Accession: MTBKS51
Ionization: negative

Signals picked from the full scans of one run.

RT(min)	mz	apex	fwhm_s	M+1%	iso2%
0.96	902.071	8.7e1	3	-	-
0.96	323.029	7.7e1	5	-	-
0.96	846.058	7.4e1	3	-	-
0.96	913.268	7.1e1	2	-	-
0.96	1062.127	6.2e1	2	-	-
0.96	492.994	5.6e1	5	-	-
0.96	101.023	4.7e1	2	-	-
0.96	557.948	5.3e2	3	15	27
0.96	491.990	8.7e1	6	-	-
0.96	620.014	7.8e1	6	-	-
0.96	737.060	6.2e1	4	-	-
0.96	541.055	4.9e1	4	-	-
0.97	115.003	1.7e2	6	-	-
0.98	693.873	8.4e1	4	-	-
0.99	133.013	1.9e2	6	-	-
1.01	566.049	1.2e2	8	24	-
1.02	247.845	4.6e1	12	-	-
1.07	115.002	8.9e1	11	-	-
1.13	503.157	6.9e1	5	26	-
1.29	520.939	6.6e1	2	-	-
1.29	424.022	9.9e2	3	-	-
1.29	423.028	9.3e2	3	-	-
1.29	883.010	2.5e2	3	-	-
1.29	557.946	8.1e1	4	-	-
1.29	426.024	7.1e1	5	-	-
1.32	306.075	3.1e2	13	14	-
1.33	344.032	8.2e1	3	-	-
1.33	272.088	7.8e1	15	-	-
1.33	254.077	5.3e1	4	-	-
1.34	337.075	1.3e2	4	-	-
1.36	493.945	5.8e1	6	-	-
1.40	248.847	5.4e1	3	-	-
1.42	759.011	7.0e1	8	-	-
1.43	357.987	3.6e3	20	-	-
1.43	755.011	1.5e3	23	26	-
1.43	361.038	1.8e2	11	-	-
1.43	1151.995	4.5e1	7	-	-
1.44	195.033	4.6e1	4	-	-
1.44	1436.092	4.5e1	7	-	-
1.45	248.845	6.5e1	4	-	-
1.45	870.944	5.1e1	7	-	-
1.45	272.086	6.8e1	4	-	-
1.45	508.902	4.6e1	4	-	-
1.45	1114.041	4.6e1	8	-	-
1.46	1024.139	1.8e3	7	41	31
1.46	437.982	3.9e2	5	18	19
1.46	1421.146	1.1e2	9	62	60
1.46	1690.272	8.6e1	7	73	-
1.46	815.985	8.4e1	10	-	-
1.46	607.901	5.4e1	5	-	-
1.46	290.984	5.2e1	6	-	-
1.47	718.036	2.0e2	9	73	-
1.47	665.107	1.8e2	7	-	-
1.47	703.066	9.6e1	11	-	-
1.47	1077.058	9.3e1	7	46	-
1.47	667.095	5.1e1	8	-	-
1.48	1028.143	1.0e2	8	-	-
1.48	740.035	4.6e1	8	-	-
1.49	666.094	7.2e1	7	-	-
1.49	1056.129	6.1e1	8	-	-
1.50	720.034	4.7e1	6	74	-
1.52	691.008	5.6e1	6	-	-
1.54	1021.137	1.6e2	6	37	27
1.54	540.053	1.4e2	4	24	-
1.55	456.946	1.3e2	19	-	-
1.56	1380.171	5.6e1	5	-	-
1.58	428.951	6.2e1	18	-	-
1.58	508.908	5.4e1	6	-	-
1.59	739.039	2.4e2	22	-	-
1.59	362.029	1.0e2	16	-	-
1.60	870.951	4.7e1	7	-	-
1.61	195.032	6.6e1	9	-	-
1.62	757.011	4.5e2	23	27	17
1.62	692.008	6.0e1	11	-	-
1.62	774.967	5.1e1	3	-	-
1.62	740.040	7.2e1	8	-	-
1.63	867.936	8.5e1	14	-	-
1.63	527.964	5.4e1	6	-	-
1.64	690.013	2.7e2	15	-	-
1.64	742.024	7.6e1	20	-	-
1.65	1134.014	2.0e2	11	36	39
1.65	438.986	9.9e1	9	-	-
1.65	195.034	8.2e1	8	-	-
1.66	607.909	6.7e1	14	-	-
1.66	1115.058	5.1e1	6	-	-
1.66	606.873	4.4e1	10	-	-
1.67	439.983	1.3e2	10	-	-
1.67	797.015	1.3e2	7	34	34
1.67	362.033	1.1e2	3	-	-
1.67	290.983	9.4e1	13	-	-
1.67	868.943	8.8e1	15	-	-
1.67	769.967	1.1e3	13	27	26
1.67	1130.010	8.5e2	11	49	63
1.67	437.983	7.4e2	9	-	-
1.67	717.057	6.9e2	10	28	25
1.67	741.019	3.0e2	14	-	-
1.67	116.017	2.1e2	10	-	-
1.67	1135.018	8.7e1	5	88	-
1.67	740.044	6.9e1	6	-	-
1.67	1128.012	6.2e1	10	-	-
